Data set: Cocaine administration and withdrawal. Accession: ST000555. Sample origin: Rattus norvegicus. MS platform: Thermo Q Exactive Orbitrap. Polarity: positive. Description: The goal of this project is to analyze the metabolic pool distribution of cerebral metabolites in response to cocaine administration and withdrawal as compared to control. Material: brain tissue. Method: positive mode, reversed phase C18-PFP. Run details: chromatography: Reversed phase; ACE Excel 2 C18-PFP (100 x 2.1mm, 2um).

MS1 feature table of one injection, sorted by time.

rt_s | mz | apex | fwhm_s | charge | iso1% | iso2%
372 | 643.3 | 5.8e4 | 6 | - | - | -
372 | 864.8 | 5.0e4 | 3 | - | - | -
372 | 641.3 | 4.8e4 | 7 | - | - | -
373 | 186.9 | 1.3e5 | 15 | - | - | -
373 | 637.6 | 8.3e4 | 5 | - | - | -
373 | 155.1 | 8.1e4 | 13 | - | - | -
373 | 268.2 | 5.7e4 | 4 | - | - | -
374 | 602.4 | 4.8e4 | 13 | - | - | -
374 | 642.2 | 1.2e5 | 5 | - | - | -
374 | 314.2 | 3.8e4 | 3 | - | - | -
375 | 253.1 | 3.0e4 | 8 | - | - | -
375 | 907.0 | 3.7e4 | 3 | - | - | -
375 | 905.9 | 3.1e4 | 14 | - | - | -
375 | 198.0 | 9.5e4 | 11 | - | - | -
375 | 206.2 | 8.3e4 | 4 | - | - | -
375 | 208.8 | 7.6e4 | 3 | - | - | -
375 | 288.9 | 3.2e4 | 11 | - | - | -
375 | 450.5 | 3.1e4 | 4 | - | - | -
375 | 881.8 | 3.1e4 | 3 | - | - | -
375 | 328.7 | 3.1e4 | 3 | - | - | -
375 | 274.9 | 3.0e4 | 6 | - | - | -
375 | 329.6 | 2.9e4 | 4 | - | - | -
376 | 198.9 | 1.4e5 | 8 | - | - | -
376 | 206.8 | 9.6e4 | 3 | - | - | -
376 | 200.9 | 7.1e4 | 8 | - | - | -
376 | 174.1 | 4.6e4 | 16 | - | - | -
376 | 212.0 | 4.3e4 | 2 | - | - | -
376 | 176.2 | 3.9e4 | 4 | - | - | -
376 | 221.2 | 3.9e4 | 11 | - | - | -
376 | 524.2 | 3.5e4 | 4 | 1 | 47 | -
376 | 318.3 | 3.1e4 | 2 | - | - | -
376 | 303.1 | 2.9e4 | 3 | - | - | -
376 | 172.2 | 7.3e4 | 5 | - | - | -
376 | 216.2 | 4.3e4 | 7 | - | - | -
376 | 202.0 | 4.1e4 | 26 | - | - | -
376 | 246.1 | 3.5e4 | 7 | - | - | -
377 | 116.2 | 1.2e5 | 6 | - | - | -
377 | 127.2 | 8.5e4 | 22 | - | - | -
377 | 212.8 | 8.1e4 | 8 | - | - | -
377 | 220.1 | 4.5e4 | 8 | - | - | -
377 | 210.9 | 3.5e4 | 27 | - | - | -
377 | 261.9 | 3.3e4 | 4 | - | - | -
377 | 233.1 | 3.0e4 | 13 | - | - | -
377 | 218.1 | 2.9e4 | 16 | - | - | -
377 | 297.1 | 3.8e4 | 8 | - | - | -
378 | 205.2 | 5.7e4 | 2 | - | - | -
378 | 268.9 | 4.0e4 | 3 | - | - | -
378 | 286.2 | 3.0e4 | 8 | - | - | -
378 | 295.0 | 5.0e4 | 4 | - | - | -
378 | 194.0 | 9.3e4 | 14 | - | - | -
378 | 164.1 | 8.9e4 | 22 | - | - | -
378 | 183.0 | 5.4e4 | 20 | - | - | -
379 | 295.9 | 3.4e4 | 4 | - | - | -
380 | 200.1 | 4.0e4 | 11 | - | - | -
381 | 165.0 | 1.0e5 | 20 | - | - | -
381 | 212.1 | 5.4e4 | 4 | - | - | -
381 | 95.5 | 4.0e4 | 7 | - | - | -
381 | 96.1 | 9.0e4 | 10 | - | - | -
394 | 111.2 | 3.2e4 | 37 | - | - | -
395 | 209.8 | 8.5e4 | 33 | - | - | -
